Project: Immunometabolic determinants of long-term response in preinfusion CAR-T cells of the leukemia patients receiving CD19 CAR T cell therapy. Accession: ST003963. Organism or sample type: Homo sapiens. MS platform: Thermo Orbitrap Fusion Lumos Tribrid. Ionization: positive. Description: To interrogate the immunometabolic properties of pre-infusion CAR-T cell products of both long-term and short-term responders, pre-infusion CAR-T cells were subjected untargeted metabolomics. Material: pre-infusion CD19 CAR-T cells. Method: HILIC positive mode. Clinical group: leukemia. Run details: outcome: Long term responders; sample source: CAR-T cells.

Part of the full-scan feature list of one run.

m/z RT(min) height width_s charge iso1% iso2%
177.113 0.93 1.7e5 8 - - -
131.085 0.93 1.2e5 5 - - -
242.212 0.94 7.4e5 4 - - -
95.085 0.94 6.0e5 9 - - -
214.180 0.94 5.5e5 6 - - -
628.184 0.94 5.4e5 2 - - -
348.311 0.94 4.1e5 3 - - -
383.316 0.94 3.9e5 3 - - -
328.321 0.94 2.6e5 2 - - -
536.342 0.94 2.4e5 3 - - -
376.342 0.94 2.1e5 2 - - -
307.264 0.94 1.9e5 3 - - -
299.258 0.95 9.2e5 3 - - -
253.253 0.95 6.4e5 2 - - -
326.306 0.95 5.4e5 3 - - -
417.337 0.95 3.7e5 5 - - -
424.363 0.95 3.0e5 3 - - -
283.167 0.95 2.7e5 4 - - -
376.306 0.95 2.4e5 4 - - -
298.274 0.95 2.3e5 4 - - -
167.986 0.95 2.3e5 8 - - -
366.322 0.95 2.1e5 3 - - -
135.117 0.95 2.1e5 8 - - -
469.390 0.95 1.9e5 4 - - -
365.320 0.95 1.7e5 5 - - -
297.243 0.95 1.2e5 7 - - -
395.277 0.96 9.5e5 4 - - -
296.259 0.96 5.3e5 4 - - -
348.290 0.96 5.1e5 5 - - -
353.269 0.96 4.7e5 4 - - -
225.196 0.96 4.7e5 4 - - -
300.290 0.96 3.7e5 3 - - -
263.237 0.96 3.4e5 4 - - -
420.332 0.96 2.9e5 3 - - -
318.191 0.96 2.8e5 7 - - -
496.420 0.96 2.8e5 3 - - -
396.332 0.96 2.7e5 4 - - -
175.148 0.96 2.5e5 7 - - -
396.347 0.96 2.2e5 9 - - -
79.042 0.96 1.8e5 7 - - -
202.108 0.97 8.4e5 3 - - -
308.295 0.97 7.1e5 4 - - -
482.405 0.97 5.9e5 4 - - -
366.300 0.97 4.9e5 5 - - -
384.311 0.97 4.7e5 3 - - -
399.326 0.97 3.5e5 6 - - -
334.311 0.97 3.1e5 8 - - -
382.317 0.97 3.1e5 3 - - -
468.390 0.97 3.1e5 4 - - -
343.188 0.97 2.2e5 2 - - -
166.086 0.97 2.2e5 4 - - -
380.332 0.97 2.1e5 9 - - -
201.070 0.97 1.8e5 5 - - -
640.535 0.97 1.8e5 2 - - -
431.352 0.97 1.6e5 2 - - -
304.176 0.97 1.6e5 10 - - -
250.988 0.97 1.6e5 7 - - -
194.117 0.97 1.3e5 4 - - -
147.117 0.97 1.3e5 7 - - -
350.305 0.98 1.0e6 4 1 22 -
207.017 0.98 9.7e5 10 - - -
453.167 0.98 9.2e5 3 - - -
133.065 0.98 7.2e5 4 - - -
98.071 0.98 7.1e5 2 - - -
104.062 0.98 6.5e5 3 - - -
362.290 0.98 6.2e5 2 - - -
103.802 0.98 5.9e5 3 - - -
522.327 0.98 5.1e5 4 - - -
263.128 0.98 4.4e5 4 - - -
398.342 0.98 4.1e5 5 - - -
115.075 0.98 3.9e5 10 - - -
99.044 0.98 3.6e5 4 - - -
180.102 0.98 3.5e5 4 - - -
137.096 0.98 3.5e5 10 - - -
103.804 0.98 3.5e5 3 - - -
121.101 0.98 3.4e5 10 - - -
502.280 0.98 3.3e5 2 - - -
345.264 0.98 3.3e5 4 - - -
183.102 0.98 3.2e5 12 - - -
83.049 0.98 3.1e5 4 - - -
274.165 0.98 3.0e5 4 - - -
111.044 0.98 2.9e5 5 - - -
454.374 0.98 2.7e5 2 - - -
392.228 0.98 2.5e5 9 - - -
161.096 0.98 2.3e5 4 - - -
348.202 0.98 2.2e5 4 - - -
133.101 0.98 2.1e5 10 - - -
316.176 0.98 2.0e5 8 - - -
139.112 0.98 2.0e5 10 - - -
349.274 0.98 2.0e5 5 - - -
85.028 0.98 2.0e5 6 - - -
120.081 0.98 1.4e5 7 - - -
383.243 0.98 1.3e5 5 - - -
103.075 0.99 9.2e5 3 - - -
369.264 0.99 8.3e5 3 - - -
526.431 0.99 7.5e5 4 1 20 -
357.300 0.99 5.9e5 2 - - -
514.280 0.99 5.7e5 3 - - -
117.070 0.99 5.3e5 3 - - -
207.159 0.99 3.8e5 3 - - -
